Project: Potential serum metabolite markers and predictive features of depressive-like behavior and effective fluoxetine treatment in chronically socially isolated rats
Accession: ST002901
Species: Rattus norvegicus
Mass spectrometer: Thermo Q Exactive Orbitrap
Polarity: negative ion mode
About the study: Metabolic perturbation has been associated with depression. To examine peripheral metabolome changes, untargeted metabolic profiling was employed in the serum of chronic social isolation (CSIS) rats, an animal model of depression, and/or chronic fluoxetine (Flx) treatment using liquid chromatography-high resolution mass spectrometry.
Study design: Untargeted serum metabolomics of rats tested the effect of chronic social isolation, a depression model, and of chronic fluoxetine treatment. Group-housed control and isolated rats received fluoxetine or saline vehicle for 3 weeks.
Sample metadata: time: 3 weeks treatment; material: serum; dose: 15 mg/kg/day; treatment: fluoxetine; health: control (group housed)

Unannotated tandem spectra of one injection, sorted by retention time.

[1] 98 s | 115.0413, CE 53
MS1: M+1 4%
71.0503 18
75.0600 9
79.0127 9
87.0457 13
93.0773 9
115.0414 100

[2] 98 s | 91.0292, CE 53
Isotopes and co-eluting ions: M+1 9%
51.4412 2
52.4149 2
61.5854 2
89.0135 2
91.0294 100

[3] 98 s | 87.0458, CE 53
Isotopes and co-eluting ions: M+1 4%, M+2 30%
59.0138 1
66.0914 1
69.0347 8
82.9634 1
87.0458 100

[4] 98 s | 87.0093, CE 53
64.9755 8
69.0347 100
87.0094 64

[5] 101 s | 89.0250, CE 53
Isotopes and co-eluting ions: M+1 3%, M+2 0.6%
71.0138 2
80.9740 1
87.0094 2
89.0251 100

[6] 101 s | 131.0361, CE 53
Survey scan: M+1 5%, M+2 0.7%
72.9933 100
75.0090 70
87.0458 2

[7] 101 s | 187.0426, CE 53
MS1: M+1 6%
71.0139 4
79.9577 12
107.0516 52
115.0222 100
181.1974 2
187.0428 64

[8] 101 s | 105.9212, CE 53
51.2023 1
62.7111 1
68.7937 2
69.6870 2
105.9214 100

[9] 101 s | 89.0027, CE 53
71.0139 100
87.0094 66

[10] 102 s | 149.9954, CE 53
55.0820 59
81.1131 80
106.0060 100
149.9956 83

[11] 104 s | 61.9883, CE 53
61.9883 100

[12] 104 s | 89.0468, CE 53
71.0140 100
87.0096 58

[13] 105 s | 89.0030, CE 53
71.0140 100
87.0095 63

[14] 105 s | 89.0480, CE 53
71.0140 100
87.0095 68

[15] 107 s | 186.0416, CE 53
91.9765 31
105.9834 17
114.0259 100
119.9702 16

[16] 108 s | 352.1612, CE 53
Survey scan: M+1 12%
71.3893 74
75.8421 68
76.2407 72
81.8046 66
91.9723 100
117.5947 77
128.2867 80
179.2724 80
201.7807 84
234.6041 83

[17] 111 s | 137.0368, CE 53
65.0398 18
91.9748 19
93.0356 100
93.0466 41

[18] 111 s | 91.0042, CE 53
91.0292 100

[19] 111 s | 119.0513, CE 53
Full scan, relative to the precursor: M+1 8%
57.7496 8
65.5277 10
74.6932 8
93.0357 9
107.1554 9
109.8145 11
119.0516 100

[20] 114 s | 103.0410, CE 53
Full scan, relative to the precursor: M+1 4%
57.0344 86
59.0137 44
73.0295 24
103.0413 100

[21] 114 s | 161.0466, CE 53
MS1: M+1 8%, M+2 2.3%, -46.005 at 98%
55.0272 6
87.0094 100
99.0464 12
99.0873 5
106.0792 6
129.8368 6

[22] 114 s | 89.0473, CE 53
71.0139 100
87.0094 83

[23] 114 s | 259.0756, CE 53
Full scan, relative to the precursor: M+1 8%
66.0349 27
89.0074 100
130.0344 54
259.0757 35

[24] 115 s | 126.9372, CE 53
68.0197 39
72.4467 39
76.1574 42
82.9466 100
116.6641 43

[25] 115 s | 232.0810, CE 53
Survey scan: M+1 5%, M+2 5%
71.0104 4
74.0249 100
75.0283 17
91.9745 6
137.0214 7
147.0663 5
152.0450 26
232.0801 6

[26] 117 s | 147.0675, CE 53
71.0502 60
81.9492 43
91.9734 64
94.9752 50
101.0624 78
147.0676 100

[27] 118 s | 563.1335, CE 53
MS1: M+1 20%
59.9114 27
79.9576 50
91.9757 64
119.0517 69
121.0306 91
152.8898 23
154.8229 27
175.9099 27
180.9589 31
250.1093 31
321.0434 100
521.5953 37
539.9558 36

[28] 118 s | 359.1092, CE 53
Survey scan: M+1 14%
58.0574 81
91.9767 100
163.1131 85
306.2026 87

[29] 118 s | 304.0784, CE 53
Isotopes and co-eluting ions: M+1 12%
51.8505 40
55.1922 47
61.9881 90
68.6849 50
80.5797 57
85.1697 67
91.9734 100
107.4586 61
122.6697 63
125.4142 54
153.0962 54
301.4506 59

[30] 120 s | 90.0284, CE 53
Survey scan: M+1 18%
52.9703 1
63.0246 1
66.0947 1
72.0173 3
75.9104 1
82.0343 1
84.9371 2
85.9826 1
90.0285 100
